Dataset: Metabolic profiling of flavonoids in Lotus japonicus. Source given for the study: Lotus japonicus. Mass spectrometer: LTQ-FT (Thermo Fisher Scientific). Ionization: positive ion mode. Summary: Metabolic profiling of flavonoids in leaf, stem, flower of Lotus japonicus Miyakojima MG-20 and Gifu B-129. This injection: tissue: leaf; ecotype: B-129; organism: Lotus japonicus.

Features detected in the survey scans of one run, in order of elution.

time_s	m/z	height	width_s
457	309.9974	1.6e4	23
460	235.1803	2.0e4	46
460	1118.7202	7.6e3	204
465	304.6404	7.6e3	109
466	308.0003	1.7e4	5
466	249.2058	1.1e4	52
471	674.1299	1.7e4	54
472	308.0004	1.5e4	21
476	672.1325	1.3e4	58
476	676.1273	9.0e3	57
481	376.0378	1.8e4	9
484	820.9778	1.8e4	56
484	408.4928	7.8e3	48
489	819.9848	1.7e4	59
490	308.0003	1.2e4	6
496	376.0378	1.8e4	14
504	376.0377	1.8e4	5
505	308.0004	1.5e4	17
505	309.9975	1.4e4	36
510	235.1802	1.6e4	35
514	308.0003	1.1e4	6
519	249.2058	1.0e4	32
528	309.9974	1.2e4	16
534	309.9974	1.3e4	10
534	308.0004	1.2e4	53
539	249.2057	8.3e3	5
544	249.2058	1.0e4	13
546	309.9974	1.3e4	11
555	309.9974	1.3e4	8
556	235.1803	1.2e4	14
563	235.1802	1.0e4	7
570	309.9974	1.1e4	13
570	249.2058	1.1e4	21
571	235.1802	1.2e4	13
572	376.0378	1.4e4	12
576	378.0349	1.4e4	36
576	308.0004	1.1e4	15
579	271.1878	7.7e3	14
583	309.9974	1.2e4	23
584	376.0377	1.4e4	5
588	1125.6821	1.2e4	222
591	249.2058	1.1e4	8
591	235.1803	1.1e4	28
596	271.1877	8.1e3	24
601	376.0378	1.5e4	37
608	378.0349	1.3e4	9
608	308.0003	9.5e3	5
613	1139.6494	1.2e4	54
617	308.0004	1.0e4	9
619	378.0348	1.3e4	7
623	235.1803	1.1e4	16
626	1140.6528	8.6e3	51
627	308.0004	1.2e4	18
635	235.1803	1.1e4	27
636	249.2058	1.2e4	50
636	271.1877	7.7e3	22
643	308.0004	1.1e4	10
646	309.9973	1.2e4	6
652	818.9808	8.0e3	72
653	814.9867	1.4e4	23
655	437.9725	2.5e4	24
655	540.6118	1.8e4	24
655	308.0208	1.4e4	7
658	308.0004	1.2e4	23
660	407.0430	1.7e4	24
662	376.0379	1.7e4	111
662	308.0210	1.3e4	21
662	235.1802	1.1e4	13
663	540.9463	1.3e4	28
664	446.9744	9.1e3	33
665	631.0069	8.2e3	24
667	404.0345	1.1e4	23
668	409.0190	1.7e4	34
671	235.1803	1.0e4	16
679	249.2058	1.2e4	21
684	235.1802	1.1e4	7
687	249.2058	1.1e4	21
689	308.0004	1.3e4	41
697	309.9974	1.4e4	36
697	235.1803	1.2e4	36
697	308.0208	9.6e3	4
701	407.0430	1.9e4	15
701	308.0209	1.4e4	9
702	309.9974	1.2e4	7
704	446.9745	1.1e4	16
704	404.0345	9.0e3	14
706	631.0070	1.0e4	16
707	409.0191	1.7e4	21
708	381.1324	9.7e3	13
709	308.0210	8.3e3	7
716	249.2058	1.0e4	34
728	309.9975	1.2e4	25
728	308.0004	1.1e4	16
733	322.1061	1.5e4	8
733	308.0003	1.2e4	8
734	352.1169	2.5e4	5
738	271.1877	8.3e3	14
741	249.2057	1.1e4	6
742	376.0378	1.7e4	13
743	323.1096	1.4e4	6
743	332.1338	8.9e3	6
745	309.9974	1.3e4	17
745	235.1802	1.1e4	12
746	308.0003	1.2e4	16
748	323.1097	2.3e4	5
751	344.0885	1.3e4	19
752	665.1873	1.0e4	14
754	644.2092	2.1e4	16
754	643.1913	9.1e3	16
755	324.1022	1.6e4	10
755	235.1801	1.1e4	14
755	271.1877	8.6e3	13
755	645.2015	8.2e3	16
757	309.9975	1.4e4	42
757	512.1476	1.3e4	7
763	249.2058	9.8e3	12
764	376.0378	1.7e4	24
765	235.1802	9.3e3	17
773	507.1064	1.5e4	29
773	1140.6530	1.2e4	55
774	817.2213	2.8e4	15
774	308.0004	1.3e4	20
774	1002.2500	8.7e3	9
774	930.3782	7.5e3	11
775	321.6032	2.7e4	9
775	964.3039	1.9e4	7
775	323.1051	1.7e4	9
775	469.1596	1.5e4	11
775	249.2057	9.5e3	6
775	1285.8988	8.3e3	6
775	1445.9465	7.8e3	7
776	1285.4019	1.5e4	9
776	321.6006	1.4e4	9
777	697.1248	2.1e4	14
777	705.1188	9.7e3	12
777	333.0605	8.5e3	13
777	988.2615	8.1e3	11
777	523.0789	7.5e3	15
778	1139.6495	1.8e4	55
778	333.0602	1.2e4	9
778	741.1727	9.6e3	14
780	480.1133	1.2e4	12
787	235.1803	1.1e4	19
795	380.3005	7.9e3	11
796	308.0004	1.3e4	15
796	514.1334	9.3e3	10
797	376.0378	1.8e4	18
797	304.6404	7.5e3	74
798	518.1047	2.0e4	12
798	609.2672	1.3e4	543
799	579.0977	9.0e3	11
800	248.0612	2.5e4	12
800	309.9974	1.5e4	11
800	245.0767	8.2e3	7
800	385.1286	8.1e3	7
804	249.2058	1.1e4	28
808	367.1031	1.0e4	10
811	532.1868	1.7e4	34
811	308.0003	1.3e4	9
813	483.0654	2.2e4	14
813	309.9975	1.4e4	37
813	540.6119	1.0e4	50
814	378.0349	1.9e4	285
815	376.0378	1.8e4	17
815	814.9866	1.4e4	11
815	235.1803	1.3e4	28
815	249.2058	1.1e4	25
816	1118.7201	8.9e3	89
818	308.0004	1.4e4	49
818	816.9837	1.1e4	14
827	376.0378	1.7e4	25
827	537.1421	1.6e4	36
827	539.1578	9.6e3	15
828	362.0852	2.2e4	5
834	235.1803	1.3e4	20
835	249.2057	1.0e4	5
836	814.9867	1.2e4	14
844	249.2058	1.2e4	13
844	235.1802	1.1e4	8
844	271.1877	9.2e3	24
848	314.0910	7.9e3	7
849	627.1744	1.3e4	8
852	275.1095	1.2e4	5
854	434.2018	2.8e4	8
854	275.1099	1.3e4	5
854	527.2306	1.1e4	9
854	270.1546	8.3e3	9
855	309.9974	1.1e4	19
855	505.2489	7.6e3	7
861	235.1803	1.2e4	18
862	271.1877	9.9e3	22
863	249.2058	1.2e4	14
863	309.9974	1.1e4	4
866	666.2444	1.7e4	14
866	671.1999	1.3e4	12
867	308.0004	1.2e4	12
867	649.2181	7.7e3	15
876	589.1197	1.6e4	7
876	516.3025	9.7e3	7
876	597.1139	8.0e3	6
